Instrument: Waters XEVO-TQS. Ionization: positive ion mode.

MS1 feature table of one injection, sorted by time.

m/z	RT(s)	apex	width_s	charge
348.316	639	2.0e6	108	-
318.253	639	1.3e6	14	-
149.960	639	1.2e6	28	-
82.951	641	1.9e6	38	-
279.175	641	1.9e6	38	-
328.274	641	1.6e6	24	-
328.085	641	1.6e6	56	-
83.203	641	1.5e6	22	-
83.140	641	1.4e6	10	-
279.049	641	1.4e6	22	-
90.579	641	1.3e6	14	-
125.249	643	2.2e6	86	-
97.198	643	2.0e6	32	-
327.833	643	1.8e6	10	-
91.335	643	1.4e6	34	-
241.231	643	1.4e6	60	-
346.741	643	1.3e6	16	-
430.500	643	1.1e6	20	-
82.825	645	1.8e6	12	-
123.926	645	1.7e6	16	-
212.426	645	1.6e6	24	-
408.694	645	1.5e6	22	-
182.485	647	2.4e6	201	-
335.459	647	1.9e6	28	-
96.883	647	1.5e6	50	-
388.968	647	1.3e6	22	-
124.304	649	1.9e6	52	-
389.346	649	1.9e6	26	-
328.337	649	1.6e6	56	-
241.168	649	1.5e6	28	-
461.255	649	1.3e6	16	-
241.294	651	1.6e6	46	-
345.795	651	1.5e6	14	-
409.450	651	1.4e6	18	-
306.656	653	1.9e6	22	-
228.373	653	1.9e6	84	-
82.888	653	1.5e6	22	-
374.031	653	1.5e6	20	-
241.105	653	1.4e6	18	-
373.968	653	1.1e6	28	-
182.675	655	3.7e6	229	-
240.790	655	2.1e6	52	-
409.387	655	1.9e6	80	-
171.202	655	1.7e6	82	-
327.959	655	1.5e6	52	-
112.957	655	1.1e6	20	-
408.946	657	1.7e6	60	-
113.525	657	1.7e6	20	-
212.111	659	1.6e6	40	-
335.207	659	1.3e6	30	-
82.636	659	1.1e6	16	-
123.989	661	1.6e6	18	-
280.751	661	1.1e6	10	-
97.261	663	1.9e6	32	-
83.077	663	1.8e6	36	-
374.346	663	1.4e6	10	-
227.869	663	1.4e6	30	-
241.357	663	1.4e6	26	-
124.682	663	1.3e6	44	-
347.812	665	1.6e6	12	-
123.926	665	1.5e6	24	-
347.938	665	1.4e6	28	-
317.307	665	1.3e6	24	-
335.333	667	1.7e6	62	-
241.168	667	1.4e6	22	-
124.808	667	1.3e6	78	-
328.337	669	1.6e6	28	-
317.055	669	1.5e6	30	-
363.506	669	1.4e6	18	-
123.674	669	1.3e6	12	-
96.000	671	2.3e6	102	-
166.979	671	1.9e6	132	-
95.307	671	1.5e6	14	-
328.148	671	1.5e6	12	-
280.940	671	1.4e6	20	-
166.538	671	1.2e6	20	-
228.310	673	1.9e6	56	-
328.274	673	1.9e6	18	-
317.244	673	1.4e6	16	-
228.436	673	1.4e6	24	-
348.632	673	1.4e6	22	-
348.064	673	1.3e6	12	-
124.178	673	1.2e6	38	-
112.768	673	1.1e6	16	-
374.535	673	1.1e6	14	-
113.588	675	2.7e6	132	-
346.741	675	1.6e6	14	-
167.294	675	1.5e6	90	-
327.833	675	1.4e6	36	-
365.018	675	1.3e6	54	-
95.559	675	1.2e6	62	-
374.283	675	1.2e6	22	-
150.023	675	1.0e6	50	-
182.422	677	1.8e6	62	-
328.022	677	1.4e6	62	-
166.790	679	1.6e6	64	-
335.270	679	1.6e6	12	-
142.080	679	1.3e6	16	-
279.175	679	1.3e6	12	-
97.198	679	1.1e6	24	-
409.072	681	1.9e6	50	-
183.368	681	1.6e6	110	-
488.102	681	1.5e6	14	-
268.649	681	1.2e6	18	-
171.265	681	1.2e6	22	-
350.774	681	9.7e5	14	-
173.093	683	1.5e6	66	-
125.376	683	1.5e6	70	-
172.904	683	1.5e6	112	-
115.416	683	1.4e6	8	-
173.219	683	1.4e6	26	-
488.418	683	1.4e6	24	-
154.624	683	1.4e6	12	-
171.076	683	1.3e6	80	-
90.768	683	1.2e6	22	-
172.841	683	1.2e6	28	-
279.301	683	1.2e6	16	-
163.953	683	1.1e6	26	-
113.020	683	1.1e6	14	-
96.063	685	2.5e6	114	-
317.055	685	1.6e6	24	-
96.819	685	1.3e6	14	-
281.192	685	9.8e5	14	-
183.242	687	3.8e6	253	-
278.923	687	1.4e6	38	-
138.109	687	1.2e6	46	-
228.436	687	1.0e6	24	-
166.601	687	1.0e6	88	-
124.934	689	1.8e6	42	-
166.916	689	1.7e6	66	-
212.174	689	1.3e6	14	-
170.950	689	1.3e6	26	-
170.761	689	1.3e6	36	-
249.173	689	1.2e6	16	-
124.619	689	9.9e5	18	-
96.946	689	9.8e5	18	-
182.801	691	3.6e6	263	-
114.911	691	3.0e6	245	-
167.168	691	1.7e6	72	-
327.707	691	1.6e6	64	-
123.737	691	1.6e6	26	-
140.946	691	1.5e6	14	-
279.049	691	1.5e6	10	-
172.967	691	1.3e6	36	-
409.450	691	1.1e6	24	-
182.548	693	3.0e6	213	-
96.252	693	2.1e6	86	-
166.664	693	1.3e6	82	-
240.790	693	1.2e6	28	-
163.827	693	1.1e6	48	-
138.046	693	1.1e6	76	-
154.876	693	1.1e6	38	-
149.014	693	1.0e6	34	-
460.247	693	9.9e5	18	-
182.927	695	4.0e6	263	-
115.100	695	3.2e6	88	-
171.328	695	1.4e6	64	-
144.917	695	1.1e6	26	-
115.037	697	3.3e6	211	-
281.255	697	1.1e6	20	-
141.954	699	1.9e6	28	-
364.577	699	1.2e6	18	-
149.077	699	1.1e6	26	-
115.227	701	3.2e6	195	-
154.939	701	1.9e6	14	-
306.404	701	1.5e6	22	-
365.144	701	1.0e6	12	-
141.387	701	9.0e5	40	-
95.874	703	2.2e6	172	-
189.230	703	1.7e6	20	-
114.974	705	2.8e6	219	-
164.079	705	1.5e6	76	-
189.041	705	1.3e6	16	-
173.030	705	1.2e6	48	-
408.820	705	9.3e5	14	-
114.470	707	1.8e6	100	-
138.235	707	1.2e6	42	-
279.238	707	1.0e6	8	-
115.290	709	2.5e6	219	-
172.652	709	1.1e6	8	-
115.353	711	1.9e6	154	-
328.337	711	1.4e6	18	-
131.490	711	1.3e6	90	-
149.203	711	1.2e6	20	-
249.047	711	1.2e6	34	-
113.083	711	1.1e6	26	-
317.370	711	1.1e6	42	-
335.081	711	1.1e6	8	-
155.065	713	1.3e6	52	-
164.142	713	1.3e6	80	-
124.115	713	1.1e6	16	-
164.395	713	1.1e6	44	-
317.307	715	1.3e6	16	-
166.727	715	1.3e6	68	-
166.538	715	1.1e6	32	-
387.896	715	1.0e6	20	-
150.212	715	9.0e5	54	-
280.940	715	8.5e5	20	-
95.496	715	7.9e5	8	-
115.164	717	2.8e6	184	-
95.685	717	1.8e6	96	-
348.505	717	1.7e6	20	-
348.001	717	1.7e6	14	-
171.454	717	1.3e6	14	-
365.081	717	1.3e6	48	-
124.304	717	1.1e6	24	-
325.375	717	7.9e5	32	-
166.853	719	1.4e6	54	-
137.983	719	1.3e6	46	-
170.824	719	1.2e6	22	-
150.086	719	1.1e6	18	-
388.022	719	1.0e6	10	-
137.668	719	9.4e5	30	-
167.231	721	1.9e6	74	-
346.363	721	1.5e6	38	-
167.168	721	1.5e6	40	-
316.992	721	1.5e6	40	-
149.770	721	1.2e6	40	-
365.207	721	9.2e5	26	-
351.090	721	8.4e5	18	-
155.129	723	1.1e6	38	-
345.795	723	1.1e6	16	-
95.559	723	1.1e6	42	-
364.955	723	1.1e6	24	-
193.075	723	8.6e5	16	-
164.332	725	1.3e6	36	-
199.441	725	1.1e6	26	-
141.702	725	1.1e6	38	-
346.552	725	1.1e6	22	-
168.933	725	9.0e5	26	-
148.699	725	8.4e5	20	-
137.542	725	8.1e5	42	-
325.060	725	8.0e5	28	-
148.888	725	7.8e5	32	-
114.533	727	1.8e6	94	-
142.017	727	1.3e6	48	-
124.934	727	1.2e6	12	-
268.208	727	1.1e6	16	-
112.894	727	9.5e5	24	-
345.921	727	8.5e5	36	-
125.060	729	1.3e6	8	-
148.951	729	1.2e6	32	-
327.959	729	1.0e6	22	-
212.426	729	1.0e6	24	-
167.357	729	9.4e5	36	-
348.253	729	8.9e5	10	-
114.659	731	2.6e6	176	-
227.680	731	1.4e6	30	-
327.896	731	1.3e6	52	-
154.624	731	1.2e6	30	-
278.986	731	1.2e6	76	-
328.211	731	1.1e6	36	-
189.104	731	9.2e5	16	-
199.315	731	9.1e5	36	-
252.262	731	8.7e5	24	-
172.652	733	1.4e6	20	-
150.149	733	1.3e6	30	-
123.863	733	9.2e5	12	-
166.538	733	8.9e5	14	-
244.950	733	8.0e5	26	-
325.249	733	7.7e5	18	-
199.063	735	1.0e6	42	-
149.707	735	8.7e5	52	-
188.663	735	8.7e5	12	-
154.561	735	8.0e5	42	-
171.454	735	8.0e5	20	-
189.041	735	7.3e5	34	-
194.021	735	7.0e5	18	-
364.703	735	6.9e5	14	-
163.953	737	1.4e6	44	-
346.237	737	1.1e6	16	-
346.426	737	1.0e6	14	-
149.960	737	9.5e5	18	-
172.526	737	8.8e5	34	-
193.201	737	8.7e5	30	-
124.682	737	7.7e5	14	-
306.404	737	7.5e5	14	-
185.952	739	1.2e6	44	-
189.167	739	8.7e5	24	-
149.203	739	6.9e5	16	-
183.431	741	1.4e6	88	-
141.954	741	8.6e5	28	-
245.013	741	8.3e5	28	-
210.031	743	8.7e5	16	-
199.189	743	8.5e5	14	-
306.277	745	1.0e6	10	-
248.732	745	8.5e5	24	-
137.668	745	8.2e5	10	-
209.968	745	8.0e5	22	-
268.019	747	8.3e5	18	-
244.761	747	7.8e5	26	-
306.151	747	7.5e5	16	-
137.794	747	6.8e5	20	-
142.080	749	1.3e6	22	-
186.015	749	1.0e6	46	-
167.231	749	9.2e5	12	-
328.274	749	8.1e5	8	-
246.022	749	7.6e5	20	-
251.253	749	6.6e5	24	-
209.211	749	6.0e5	20	-
212.300	749	5.0e5	10	-
316.803	751	1.7e6	104	-
154.687	751	9.5e5	40	-
278.671	751	8.6e5	18	-
193.831	751	7.6e5	24	-
251.820	751	7.4e5	24	-
143.215	751	6.4e5	12	-
194.210	753	8.0e5	14	-
244.887	753	7.4e5	12	-
365.270	753	7.3e5	12	-
180.973	755	7.6e5	20	-
198.937	755	6.5e5	26	-
170.320	755	6.4e5	12	-
233.226	757	7.0e5	14	-
138.235	757	6.6e5	14	-
249.236	759	5.8e5	16	-
149.834	761	1.0e6	14	-
163.638	761	9.6e5	24	-
138.298	761	8.1e5	18	-
193.957	763	7.3e5	8	-
248.984	765	9.9e5	18	-
252.136	765	6.3e5	18	-
279.490	767	7.4e5	16	-
137.668	767	7.3e5	14	-
223.961	767	6.3e5	26	-
317.307	769	1.4e6	16	-
278.608	769	1.2e6	42	-
170.761	769	1.1e6	54	-
142.206	769	9.3e5	14	-
249.110	769	8.7e5	18	-
281.066	769	6.6e5	18	-
317.244	771	2.0e6	18	-
278.797	771	1.9e6	14	-
163.701	771	1.5e6	14	-
148.762	771	1.1e6	16	-
199.000	771	1.1e6	22	-
185.826	771	9.6e5	46	-
171.454	771	8.1e5	14	-
228.310	773	1.6e6	24	-
149.140	773	1.4e6	10	-
328.337	773	1.2e6	20	-
365.018	773	1.2e6	12	-
171.391	773	1.2e6	22	-
278.734	773	9.2e5	32	-
279.301	775	2.0e6	20	-
172.841	775	1.1e6	16	-
365.081	775	9.8e5	18	-
279.175	777	1.4e6	58	-
155.192	777	1.3e6	26	-
149.897	777	1.2e6	10	-
334.829	779	4.6e6	100	-
240.664	779	3.3e6	54	-
409.072	779	2.9e6	44	2
96.189	779	2.7e6	46	-
96.063	779	2.2e6	46	-
409.513	779	2.2e6	14	-
346.174	779	2.2e6	74	-
409.324	779	2.1e6	18	-
408.946	779	2.0e6	28	-
366.972	779	2.0e6	12	-
335.459	779	1.7e6	54	-
164.269	779	1.7e6	30	-
278.671	779	1.4e6	14	-
170.950	779	1.4e6	16	-
279.364	779	1.3e6	18	-
171.265	779	1.1e6	16	-
334.451	781	1.8e7	58	-
334.199	781	1.7e7	76	-
362.497	781	1.3e7	50	-
239.782	781	5.1e6	60	-
326.131	781	4.0e6	58	-
326.320	781	3.8e6	42	-
268.271	781	3.8e6	40	-
239.719	781	2.9e6	52	-
267.767	781	2.4e6	50	-
267.830	781	2.4e6	64	-
409.450	781	2.3e6	8	-
90.894	781	2.2e6	46	-
346.237	781	2.2e6	68	-
91.146	781	2.2e6	42	-
408.820	781	2.0e6	14	-
409.261	781	2.0e6	16	-
408.883	781	1.8e6	10	-
371.384	781	1.7e6	28	-
241.294	781	1.6e6	16	-
363.506	781	1.6e6	14	-
241.420	781	1.5e6	8	-
367.161	781	1.4e6	10	-
359.724	783	3.4e7	52	-
361.930	783	1.6e7	48	-
362.434	783	1.3e7	54	-
362.056	783	1.2e7	54	-
362.560	783	1.2e7	52	-
268.019	783	4.5e6	40	-
460.058	783	4.3e6	20	-
268.208	783	3.4e6	52	-
268.586	783	2.8e6	38	-
409.135	783	2.7e6	12	-
331.614	783	2.7e6	66	-
268.649	783	2.6e6	52	-
